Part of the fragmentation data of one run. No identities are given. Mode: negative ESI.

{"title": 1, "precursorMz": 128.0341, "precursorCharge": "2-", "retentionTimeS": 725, "msms": {"128.034": 809, "125.718": 194, "122.031": 265, "122.021": 709, "122.012": 263, "122.002": 999, "121.978": 903, "121.956": 262, "109.843": 236, "109.834": 291, "109.826": 250, "78.102": 279, "78.093": 672, "78.084": 524, "78.078": 612, "78.071": 313, "78.066": 354, "78.055": 250}}

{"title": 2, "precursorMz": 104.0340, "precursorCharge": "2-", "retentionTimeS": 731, "msms": {"122.031": 173, "122.022": 291, "122.008": 270, "121.999": 518, "121.981": 292, "121.969": 111, "121.965": 118, "121.952": 135, "104.034": 308, "78.098": 279, "78.093": 190, "78.085": 378, "78.081": 211, "78.072": 148, "78.066": 307, "78.057": 140, "74.024": 999, "72.008": 495}}

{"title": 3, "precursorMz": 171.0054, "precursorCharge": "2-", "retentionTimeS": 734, "msms": {"181.630": 27, "171.007": 87, "122.026": 51, "122.014": 52, "121.996": 79, "121.984": 48, "121.973": 38, "109.876": 23, "96.968": 39, "96.959": 90, "78.958": 999, "78.101": 25, "78.092": 68, "78.086": 42, "78.082": 25, "78.077": 26, "78.070": 67, "78.058": 23}}

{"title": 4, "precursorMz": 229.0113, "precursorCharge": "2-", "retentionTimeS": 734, "msms": {"229.012": 87, "213.785": 35, "211.001": 283, "138.980": 129, "122.026": 33, "122.016": 69, "121.995": 117, "121.980": 68, "121.969": 35, "121.954": 34, "109.533": 40, "96.969": 197, "78.958": 999, "78.101": 40, "78.090": 99, "78.080": 93, "78.075": 44, "78.068": 102}}

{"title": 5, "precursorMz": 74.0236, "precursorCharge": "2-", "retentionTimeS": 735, "msms": {"93.792": 25, "90.413": 27, "82.131": 24, "78.100": 61, "78.093": 107, "78.087": 50, "78.080": 134, "78.069": 90, "78.064": 40, "78.054": 63, "78.043": 35, "74.024": 999, "66.224": 24, "53.214": 22}}

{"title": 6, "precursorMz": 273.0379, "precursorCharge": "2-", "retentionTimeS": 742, "msms": {"273.038": 999, "241.012": 103, "212.816": 23, "212.794": 27, "122.026": 43, "122.009": 19, "122.000": 93, "121.978": 61, "121.956": 16, "110.984": 202, "93.791": 17, "78.958": 466, "78.104": 18, "78.091": 61, "78.083": 36, "78.077": 38, "78.071": 27, "78.066": 27}}

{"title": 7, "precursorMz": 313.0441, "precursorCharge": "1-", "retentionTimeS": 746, "msms": {"313.045": 430, "215.067": 23, "211.192": 37, "143.045": 29, "141.030": 21, "138.979": 225, "122.021": 35, "122.005": 23, "121.994": 28, "121.972": 21, "101.035": 36, "96.969": 999, "78.958": 732, "78.090": 34, "78.083": 23}}

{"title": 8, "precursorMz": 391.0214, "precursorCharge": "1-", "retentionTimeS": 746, "msms": {"391.023": 370, "373.012": 321, "355.001": 357, "336.989": 127, "318.980": 135, "257.023": 81, "212.130": 122, "174.947": 240, "156.936": 246, "122.015": 93, "122.006": 160, "121.993": 127, "121.975": 165, "121.968": 74, "78.958": 999, "78.091": 133, "78.081": 145, "78.067": 137}}

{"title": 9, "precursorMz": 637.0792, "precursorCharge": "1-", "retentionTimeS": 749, "msms": {"637.076": 111, "487.989": 57, "323.029": 420, "313.044": 999, "138.979": 95, "122.031": 36, "122.022": 87, "122.005": 86, "121.993": 61, "121.981": 52, "121.971": 37, "96.969": 685, "78.958": 899, "78.097": 34, "78.092": 89, "78.084": 51, "78.078": 79, "78.066": 68}}

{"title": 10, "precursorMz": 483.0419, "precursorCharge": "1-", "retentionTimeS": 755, "msms": {"313.044": 999, "215.924": 53, "138.979": 120, "122.025": 62, "122.014": 140, "121.997": 288, "121.975": 181, "121.951": 70, "96.968": 517, "78.958": 566, "78.099": 73, "78.091": 191, "78.085": 68, "78.076": 104, "78.069": 78, "78.064": 113, "78.057": 61, "78.053": 58}}

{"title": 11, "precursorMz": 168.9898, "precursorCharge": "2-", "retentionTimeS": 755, "msms": {"127.877": 26, "122.035": 32, "122.016": 97, "121.998": 145, "121.987": 38, "121.973": 112, "121.965": 31, "121.950": 40, "109.633": 49, "96.969": 999, "78.958": 699, "78.098": 53, "78.089": 80, "78.083": 58, "78.079": 61, "78.067": 98, "78.061": 41, "78.055": 44}}

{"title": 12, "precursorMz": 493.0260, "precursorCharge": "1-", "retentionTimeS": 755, "msms": {"487.978": 104, "354.395": 66, "323.029": 999, "211.001": 68, "180.819": 41, "122.019": 163, "122.002": 122, "121.991": 142, "121.970": 124, "121.950": 61, "96.968": 198, "78.958": 594, "78.102": 52, "78.089": 160, "78.081": 63, "78.076": 147, "78.066": 168, "78.055": 58}}

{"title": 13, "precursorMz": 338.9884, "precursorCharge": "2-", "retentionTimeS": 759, "msms": {"211.783": 36, "168.990": 520, "122.025": 38, "122.001": 71, "121.973": 24, "96.969": 999, "78.958": 525, "78.089": 28, "78.083": 25, "78.077": 25, "78.069": 47}}

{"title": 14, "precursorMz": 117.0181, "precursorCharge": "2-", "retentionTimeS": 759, "msms": {"122.034": 245, "122.026": 156, "122.014": 581, "122.004": 198, "121.995": 385, "121.979": 365, "121.964": 298, "121.953": 178, "117.018": 157, "109.549": 135, "78.099": 267, "78.089": 385, "78.083": 298, "78.079": 319, "78.070": 176, "78.063": 297, "78.057": 160, "73.028": 999}}

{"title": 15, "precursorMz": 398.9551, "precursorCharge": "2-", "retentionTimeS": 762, "msms": {"380.946": 147, "362.935": 133, "308.923": 39, "290.914": 206, "229.012": 42, "228.957": 651, "218.891": 33, "211.101": 85, "168.990": 49, "158.925": 42, "122.020": 80, "121.997": 121, "121.980": 80, "96.969": 255, "78.958": 999, "78.091": 94, "78.079": 99, "78.070": 74}}

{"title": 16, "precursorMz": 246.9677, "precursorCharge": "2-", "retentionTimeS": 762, "msms": {"228.957": 94, "211.297": 119, "174.946": 747, "156.936": 53, "122.031": 53, "122.019": 79, "122.012": 72, "122.000": 158, "121.991": 53, "121.975": 96, "96.968": 85, "78.958": 999, "78.096": 54, "78.090": 79, "78.087": 69, "78.081": 108, "78.068": 91, "78.063": 60}}

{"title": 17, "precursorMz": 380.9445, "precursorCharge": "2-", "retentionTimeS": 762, "msms": {"380.945": 180, "362.935": 463, "290.913": 766, "282.968": 130, "214.423": 183, "210.948": 126, "181.341": 149, "158.925": 213, "122.021": 399, "121.999": 629, "121.979": 371, "109.699": 153, "96.968": 130, "78.958": 999, "78.102": 195, "78.091": 394, "78.078": 367, "78.068": 414}}

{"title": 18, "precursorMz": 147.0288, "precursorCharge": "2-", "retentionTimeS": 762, "msms": {"129.019": 953, "127.671": 337, "122.026": 353, "122.015": 756, "122.001": 999, "121.989": 662, "121.970": 812, "121.951": 393, "109.458": 402, "101.023": 365, "85.028": 550, "78.100": 433, "78.093": 450, "78.087": 723, "78.080": 775, "78.074": 394, "78.064": 616, "78.054": 306}}

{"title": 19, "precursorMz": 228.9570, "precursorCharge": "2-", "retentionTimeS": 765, "msms": {"228.958": 68, "211.001": 49, "138.980": 57, "122.049": 49, "122.029": 81, "122.018": 78, "122.007": 62, "121.996": 127, "121.981": 117, "121.954": 51, "96.969": 232, "78.958": 999, "78.103": 72, "78.092": 159, "78.081": 138, "78.072": 59, "78.067": 123, "78.059": 58}}

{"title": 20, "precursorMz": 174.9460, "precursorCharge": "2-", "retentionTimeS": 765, "msms": {"174.946": 127, "127.867": 45, "122.026": 68, "122.015": 68, "122.005": 113, "121.993": 90, "121.976": 140, "109.628": 48, "78.958": 999, "78.100": 52, "78.096": 68, "78.089": 102, "78.084": 85, "78.077": 80, "78.069": 125, "78.063": 58, "78.055": 53, "78.046": 40}}

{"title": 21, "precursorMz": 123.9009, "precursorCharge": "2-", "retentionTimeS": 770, "msms": {"128.057": 75, "123.901": 999, "122.024": 210, "122.013": 81, "121.997": 458, "121.988": 101, "121.979": 235, "121.968": 107, "121.950": 77, "109.793": 79, "109.777": 77, "93.792": 66, "78.101": 127, "78.088": 251, "78.081": 159, "78.076": 124, "78.065": 251, "78.055": 100}}

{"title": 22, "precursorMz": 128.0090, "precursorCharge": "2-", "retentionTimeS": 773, "msms": {"128.009": 455, "122.042": 294, "122.024": 908, "122.013": 430, "122.005": 560, "121.994": 946, "121.982": 769, "121.970": 309, "121.958": 294, "78.102": 382, "78.097": 349, "78.093": 428, "78.088": 666, "78.083": 381, "78.078": 999, "78.072": 409, "78.066": 632, "78.055": 258}}

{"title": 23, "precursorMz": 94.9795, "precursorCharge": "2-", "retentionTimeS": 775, "msms": {"94.980": 626, "78.091": 31, "78.078": 24, "78.069": 30, "76.969": 999}}

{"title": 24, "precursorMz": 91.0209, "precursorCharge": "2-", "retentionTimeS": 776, "msms": {"109.560": 21, "109.552": 34, "109.543": 33, "93.791": 26, "93.000": 999, "91.021": 87, "78.103": 39, "78.098": 28, "78.091": 118, "78.086": 63, "78.078": 95, "78.069": 95, "78.061": 41, "78.051": 39, "75.961": 56, "74.990": 746, "59.966": 135}}

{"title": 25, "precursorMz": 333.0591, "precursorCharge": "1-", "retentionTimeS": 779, "msms": {"333.060": 999, "241.012": 214, "171.006": 33, "152.995": 453, "122.041": 25, "122.026": 39, "122.015": 31, "121.998": 79, "121.977": 70, "121.956": 22, "96.969": 60, "78.958": 647, "78.099": 26, "78.090": 64, "78.077": 40, "78.071": 25, "78.066": 42, "78.055": 27}}

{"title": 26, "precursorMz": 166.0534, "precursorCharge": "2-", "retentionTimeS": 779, "msms": {"166.054": 999, "127.704": 56, "122.046": 51, "122.029": 42, "122.019": 112, "122.002": 196, "121.988": 61, "121.978": 135, "121.957": 49, "109.483": 41, "79.956": 552, "78.104": 45, "78.095": 52, "78.091": 142, "78.082": 134, "78.075": 57, "78.070": 107, "78.047": 46}}

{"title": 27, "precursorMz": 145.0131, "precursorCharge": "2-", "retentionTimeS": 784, "msms": {"128.045": 221, "128.032": 242, "122.040": 311, "122.021": 815, "122.010": 283, "122.001": 624, "121.989": 455, "121.975": 999, "121.950": 297, "87.976": 188, "78.102": 240, "78.098": 301, "78.087": 929, "78.077": 793, "78.069": 358, "78.064": 755, "78.056": 319, "78.051": 216}}

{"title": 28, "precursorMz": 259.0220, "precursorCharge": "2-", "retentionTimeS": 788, "msms": {"259.023": 316, "241.012": 94, "213.070": 41, "171.006": 435, "138.979": 68, "122.025": 42, "122.014": 96, "121.994": 87, "121.980": 95, "121.970": 43, "109.857": 37, "109.847": 36, "96.968": 424, "78.958": 999, "78.100": 52, "78.090": 106, "78.079": 109, "78.067": 97}}

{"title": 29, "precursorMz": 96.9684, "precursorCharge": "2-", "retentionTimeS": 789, "msms": {"96.968": 83, "78.958": 999, "78.103": 21, "78.090": 72, "78.080": 51, "78.075": 21, "78.068": 63, "78.056": 25}}

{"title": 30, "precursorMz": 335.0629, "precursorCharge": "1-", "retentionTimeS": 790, "msms": {"335.064": 999, "243.016": 132, "241.012": 57, "211.821": 105, "154.999": 169, "152.995": 184, "122.023": 167, "122.001": 232, "121.986": 58, "121.975": 96, "121.960": 47, "80.962": 135, "78.958": 391, "78.092": 152, "78.080": 142, "78.072": 83, "78.067": 58, "78.059": 54}}

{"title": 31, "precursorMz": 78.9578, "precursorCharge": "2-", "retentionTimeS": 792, "msms": {"78.958": 999, "62.963": 7}}

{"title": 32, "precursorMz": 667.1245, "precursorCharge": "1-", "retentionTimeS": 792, "msms": {"488.013": 44, "355.136": 25, "333.059": 999, "241.010": 38, "152.995": 133, "122.044": 28, "122.022": 64, "121.999": 85, "121.981": 65, "96.968": 34, "78.958": 284, "78.102": 23, "78.096": 38, "78.090": 49, "78.084": 47, "78.079": 30, "78.075": 33, "78.071": 71}}

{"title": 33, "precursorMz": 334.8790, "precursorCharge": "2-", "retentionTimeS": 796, "msms": {"334.880": 155, "316.871": 122, "298.858": 66, "254.914": 292, "236.903": 999, "218.892": 116, "211.823": 94, "156.935": 97, "152.995": 58, "122.023": 120, "122.003": 108, "121.991": 97, "121.978": 131, "78.958": 643, "78.093": 93, "78.087": 93, "78.077": 114, "78.069": 95}}

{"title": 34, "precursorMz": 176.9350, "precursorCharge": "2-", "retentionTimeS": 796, "msms": {"176.935": 270, "158.925": 276, "122.002": 25, "78.958": 999}}

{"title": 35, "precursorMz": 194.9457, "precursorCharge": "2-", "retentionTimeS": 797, "msms": {"210.968": 27, "176.935": 107, "158.925": 49, "122.017": 24, "121.999": 36, "121.975": 27, "96.969": 999, "78.958": 590, "78.091": 27}}

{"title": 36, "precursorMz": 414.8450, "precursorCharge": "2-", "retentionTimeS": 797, "msms": {"414.847": 262, "334.880": 48, "316.869": 895, "298.859": 999, "280.848": 538, "236.903": 103, "218.892": 218, "210.971": 61, "156.936": 50, "122.017": 56, "122.005": 110, "121.993": 66, "121.975": 93, "78.958": 241, "78.093": 92, "78.080": 98, "78.071": 61, "78.065": 52}}

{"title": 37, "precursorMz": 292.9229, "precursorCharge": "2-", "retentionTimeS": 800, "msms": {"194.946": 497, "176.935": 573, "122.049": 168, "122.038": 191, "122.018": 626, "121.997": 999, "121.982": 387, "121.971": 394, "121.956": 271, "110.109": 271, "96.969": 717, "78.958": 537, "78.101": 284, "78.091": 718, "78.080": 606, "78.067": 671, "78.059": 175, "78.054": 199}}

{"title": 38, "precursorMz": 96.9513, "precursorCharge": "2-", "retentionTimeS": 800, "msms": {"78.958": 999}}

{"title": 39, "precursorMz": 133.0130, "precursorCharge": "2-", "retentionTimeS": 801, "msms": {"133.013": 243, "127.815": 131, "122.027": 109, "122.017": 361, "122.003": 202, "121.992": 290, "121.973": 303, "115.003": 999, "109.579": 145, "89.023": 111, "78.101": 113, "78.088": 365, "78.081": 172, "78.076": 179, "78.066": 315, "78.056": 117, "72.992": 122, "71.013": 598}}

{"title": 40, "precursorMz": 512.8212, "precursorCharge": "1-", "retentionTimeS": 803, "msms": {"488.013": 426, "414.846": 891, "316.868": 690, "298.859": 552, "280.849": 566, "210.262": 898, "210.238": 291, "122.023": 756, "121.998": 999, "121.980": 533, "121.970": 291, "109.899": 266, "78.093": 266, "78.088": 499, "78.084": 433, "78.081": 460, "78.076": 344, "78.066": 620}}

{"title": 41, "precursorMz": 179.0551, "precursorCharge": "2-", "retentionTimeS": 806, "msms": {"179.056": 999, "161.045": 693, "141.019": 110, "125.023": 134, "122.019": 270, "122.007": 112, "121.999": 343, "121.976": 282, "117.018": 109, "99.008": 192, "87.008": 707, "78.102": 102, "78.097": 133, "78.088": 232, "78.078": 268, "78.067": 287, "71.013": 136, "59.013": 101}}

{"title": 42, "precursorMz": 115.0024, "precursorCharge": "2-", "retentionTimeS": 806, "msms": {"127.649": 204, "122.033": 171, "122.025": 588, "122.010": 390, "122.000": 999, "121.981": 638, "109.438": 290, "93.795": 231, "78.099": 182, "78.095": 266, "78.089": 365, "78.086": 456, "78.082": 586, "78.072": 315, "78.067": 307, "78.063": 173, "78.057": 250, "71.013": 439}}

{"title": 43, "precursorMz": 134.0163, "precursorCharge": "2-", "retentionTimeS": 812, "msms": {"134.017": 299, "122.043": 263, "122.022": 737, "122.010": 301, "122.000": 999, "121.975": 599, "121.961": 247, "116.006": 821, "78.104": 305, "78.098": 230, "78.093": 382, "78.087": 563, "78.083": 326, "78.078": 250, "78.069": 767, "78.062": 195, "78.057": 288, "72.016": 437}}

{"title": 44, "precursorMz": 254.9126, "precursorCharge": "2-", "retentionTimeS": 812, "msms": {"254.913": 203, "236.903": 999, "218.892": 79, "213.169": 100, "156.936": 418, "122.023": 153, "122.014": 65, "122.001": 218, "121.982": 103, "109.599": 51, "109.591": 45, "78.958": 336, "78.094": 135, "78.089": 45, "78.082": 162, "78.073": 67, "78.067": 99, "78.058": 66}}

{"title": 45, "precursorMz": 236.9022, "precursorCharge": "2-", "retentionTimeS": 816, "msms": {"236.903": 999, "218.892": 116, "213.581": 37, "156.935": 78, "122.034": 59, "122.023": 63, "122.014": 48, "122.004": 105, "121.980": 87, "109.516": 29, "78.958": 500, "78.099": 66, "78.093": 68, "78.088": 32, "78.083": 70, "78.075": 32, "78.071": 74, "78.059": 32}}

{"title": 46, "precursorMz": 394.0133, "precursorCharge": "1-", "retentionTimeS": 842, "msms": {"394.014": 787, "296.037": 241, "209.993": 171, "176.935": 168, "158.925": 353, "122.043": 51, "122.023": 119, "122.004": 92, "121.992": 123, "121.979": 94, "109.848": 52, "96.969": 212, "78.958": 999, "78.100": 52, "78.090": 129, "78.080": 104, "78.067": 153, "78.055": 46}}

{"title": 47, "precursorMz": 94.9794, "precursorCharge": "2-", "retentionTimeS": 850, "msms": {"94.980": 616, "78.093": 34, "78.082": 47, "78.069": 38, "76.969": 999}}

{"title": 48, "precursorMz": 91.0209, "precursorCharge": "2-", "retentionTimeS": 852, "msms": {"109.833": 27, "109.794": 22, "109.784": 33, "109.775": 21, "93.791": 35, "93.000": 999, "91.021": 101, "78.103": 58, "78.096": 44, "78.091": 123, "78.084": 35, "78.079": 71, "78.069": 126, "78.059": 28, "75.961": 66, "74.990": 680, "59.966": 150}}

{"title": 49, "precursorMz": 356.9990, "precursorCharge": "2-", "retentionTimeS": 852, "msms": {"354.696": 244, "259.023": 999, "211.549": 498, "122.045": 304, "122.024": 754, "122.004": 935, "121.979": 881, "109.480": 236, "109.473": 294, "96.969": 512, "96.959": 589, "78.958": 509, "78.096": 286, "78.091": 819, "78.081": 808, "78.072": 296, "78.067": 468, "78.059": 290}}

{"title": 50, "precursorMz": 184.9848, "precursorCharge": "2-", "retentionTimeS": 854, "msms": {"184.985": 116, "122.043": 46, "122.023": 89, "122.001": 135, "121.990": 55, "121.975": 112, "109.829": 33, "109.821": 36, "96.969": 349, "78.958": 999, "78.103": 43, "78.098": 42, "78.092": 57, "78.087": 71, "78.081": 39, "78.076": 62, "78.067": 122, "78.063": 37}}

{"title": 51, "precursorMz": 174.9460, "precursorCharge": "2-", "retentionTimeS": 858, "msms": {"174.948": 104, "156.937": 26, "128.173": 29, "128.162": 34, "122.043": 31, "122.026": 41, "122.016": 42, "121.999": 172, "121.990": 32, "121.977": 113, "78.958": 999, "78.104": 36, "78.100": 27, "78.091": 110, "78.083": 67, "78.077": 78, "78.071": 58, "78.066": 64}}

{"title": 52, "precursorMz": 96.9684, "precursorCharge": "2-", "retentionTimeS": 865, "msms": {"96.968": 94, "78.958": 999}}

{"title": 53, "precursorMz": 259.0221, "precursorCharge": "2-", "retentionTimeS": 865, "msms": {"259.022": 263, "213.089": 75, "199.002": 44, "138.979": 50, "127.824": 44, "122.024": 108, "122.014": 63, "121.998": 203, "121.980": 103, "96.969": 999, "78.958": 754, "78.101": 62, "78.089": 119, "78.084": 107, "78.076": 62, "78.071": 48, "78.066": 118, "78.056": 43}}

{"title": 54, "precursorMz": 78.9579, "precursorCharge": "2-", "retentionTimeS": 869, "msms": {"78.958": 999, "62.963": 6}}

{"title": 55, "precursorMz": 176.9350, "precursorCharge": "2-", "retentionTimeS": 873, "msms": {"181.769": 25, "181.752": 27, "176.936": 209, "158.925": 232, "122.037": 28, "122.018": 104, "122.006": 32, "121.998": 150, "121.971": 84, "109.953": 45, "78.958": 999, "78.100": 39, "78.091": 96, "78.085": 45, "78.080": 81, "78.072": 33, "78.067": 97, "78.055": 33}}

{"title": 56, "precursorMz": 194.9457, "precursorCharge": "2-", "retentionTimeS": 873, "msms": {"214.819": 97, "176.936": 78, "127.797": 108, "122.015": 250, "121.994": 328, "121.978": 189, "121.967": 75, "121.951": 86, "114.935": 104, "109.567": 92, "96.969": 999, "78.958": 598, "78.099": 79, "78.087": 283, "78.077": 247, "78.068": 161, "78.063": 74, "78.055": 120}}

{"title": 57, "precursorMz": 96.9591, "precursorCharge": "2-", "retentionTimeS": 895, "msms": {"96.959": 339, "79.956": 42, "78.958": 999, "78.090": 26, "78.078": 23}}

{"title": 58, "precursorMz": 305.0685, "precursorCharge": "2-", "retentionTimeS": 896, "msms": {"487.996": 659, "354.843": 316, "272.089": 766, "212.256": 667, "210.089": 454, "143.045": 816, "128.034": 694, "122.042": 389, "122.020": 962, "121.995": 999, "121.977": 901, "121.959": 312, "78.094": 328, "78.088": 667, "78.082": 325, "78.072": 364, "78.067": 886, "78.058": 345}}

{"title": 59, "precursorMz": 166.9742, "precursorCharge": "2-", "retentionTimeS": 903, "msms": {"127.973": 20, "122.041": 25, "122.025": 30, "122.015": 61, "121.999": 81, "121.977": 49, "121.967": 21, "109.714": 26, "78.958": 999, "78.100": 31, "78.087": 61, "78.078": 64, "78.073": 23, "78.067": 59}}

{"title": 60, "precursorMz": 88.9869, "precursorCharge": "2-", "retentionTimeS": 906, "msms": {"109.569": 203, "109.561": 250, "109.554": 184, "94.985": 177, "88.987": 201, "83.121": 189, "78.101": 437, "78.094": 255, "78.089": 999, "78.084": 218, "78.076": 802, "78.067": 970, "78.057": 225, "78.047": 192, "78.042": 219, "77.261": 153, "60.992": 587, "50.238": 163}}

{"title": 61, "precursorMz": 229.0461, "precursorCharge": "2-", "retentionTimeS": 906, "msms": {"229.046": 131, "213.786": 96, "185.056": 68, "168.029": 76, "127.534": 58, "122.013": 184, "122.002": 77, "121.992": 179, "121.974": 208, "115.003": 161, "113.035": 999, "109.340": 60, "78.099": 80, "78.089": 192, "78.081": 68, "78.077": 179, "78.068": 124, "78.055": 61}}

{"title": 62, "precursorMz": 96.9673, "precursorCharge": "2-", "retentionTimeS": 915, "msms": {"79.956": 745, "78.958": 999, "78.087": 61, "78.074": 39, "78.064": 61}}

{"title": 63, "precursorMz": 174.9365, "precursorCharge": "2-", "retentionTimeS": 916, "msms": {"174.937": 999, "156.926": 854, "122.014": 114, "122.000": 105, "121.989": 61, "121.979": 46, "121.968": 83, "109.718": 50, "96.959": 86, "94.980": 276, "78.958": 320, "78.102": 37, "78.089": 134, "78.084": 53, "78.076": 99, "78.065": 143, "78.061": 47, "76.969": 290}}

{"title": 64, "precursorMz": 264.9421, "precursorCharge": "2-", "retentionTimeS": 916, "msms": {"212.975": 96, "212.952": 88, "166.974": 324, "127.599": 103, "122.021": 226, "122.004": 178, "121.993": 285, "121.981": 95, "121.970": 167, "109.397": 96, "96.959": 999, "78.958": 554, "78.098": 89, "78.089": 246, "78.080": 160, "78.075": 126, "78.069": 191, "78.063": 91}}

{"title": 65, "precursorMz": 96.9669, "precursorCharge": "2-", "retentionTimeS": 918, "msms": {"79.956": 999, "78.958": 594, "78.089": 56, "78.078": 69, "78.065": 77}}

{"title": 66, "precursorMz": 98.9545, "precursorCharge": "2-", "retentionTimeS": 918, "msms": {"109.847": 18, "109.840": 17, "98.955": 999, "95.221": 8, "89.921": 8, "83.816": 9, "83.287": 10, "81.961": 16, "81.952": 129, "80.962": 9, "79.956": 8, "78.100": 20, "78.087": 54, "78.083": 12, "78.074": 32, "78.065": 49, "78.054": 13, "54.227": 10}}

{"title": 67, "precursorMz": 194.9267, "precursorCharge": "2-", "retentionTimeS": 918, "msms": {"122.017": 28, "121.999": 28, "121.976": 23, "96.959": 999, "78.088": 29, "78.066": 23}}

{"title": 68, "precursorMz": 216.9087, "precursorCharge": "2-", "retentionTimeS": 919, "msms": {"216.911": 29, "214.126": 33, "180.883": 25, "127.634": 27, "122.040": 29, "122.020": 59, "122.000": 61, "121.988": 56, "121.973": 78, "109.425": 33, "96.959": 999, "79.956": 32, "78.098": 36, "78.087": 83, "78.077": 72, "78.072": 28, "78.064": 75, "78.051": 28}}

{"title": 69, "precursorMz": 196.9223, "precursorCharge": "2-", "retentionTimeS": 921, "msms": {"122.017": 272, "122.000": 244, "121.989": 213, "121.977": 170, "121.966": 72, "121.961": 81, "110.071": 80, "110.063": 81, "98.955": 765, "96.959": 999, "78.102": 76, "78.093": 92, "78.088": 238, "78.079": 216, "78.074": 131, "78.067": 175, "78.060": 100, "78.055": 70}}

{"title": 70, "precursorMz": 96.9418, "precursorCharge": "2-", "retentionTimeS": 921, "msms": {"79.956": 999, "78.958": 327, "78.089": 52, "78.065": 55}}

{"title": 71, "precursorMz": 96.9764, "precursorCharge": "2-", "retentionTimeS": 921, "msms": {"79.956": 999, "78.958": 371, "78.091": 62, "78.080": 58, "78.066": 88}}

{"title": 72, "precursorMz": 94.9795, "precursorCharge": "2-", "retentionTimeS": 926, "msms": {"94.980": 636, "78.093": 42, "78.085": 25, "78.079": 45, "78.074": 23, "78.068": 42, "78.063": 21, "76.969": 999}}

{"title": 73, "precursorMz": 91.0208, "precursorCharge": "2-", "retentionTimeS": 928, "msms": {"109.897": 21, "93.000": 999, "91.021": 79, "78.103": 43, "78.096": 28, "78.091": 100, "78.086": 22, "78.084": 34, "78.080": 76, "78.070": 73, "78.065": 36, "78.061": 22, "78.056": 29, "78.046": 23, "75.961": 66, "74.990": 650, "59.966": 137}}

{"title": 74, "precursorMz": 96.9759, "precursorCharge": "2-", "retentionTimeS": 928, "msms": {"79.956": 999, "78.958": 272, "78.090": 82, "78.077": 48, "78.068": 88}}

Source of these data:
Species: Mus musculus
Mass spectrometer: Thermo Q Exactive HF hybrid Orbitrap
Sample: treatment: DON (6-diazo-5-oxo-L-norleucine); material: cultured cells; chromatography: HILIC; SeQuant ZIC- pHILIC (150 x 2.1mm, 5um)
Data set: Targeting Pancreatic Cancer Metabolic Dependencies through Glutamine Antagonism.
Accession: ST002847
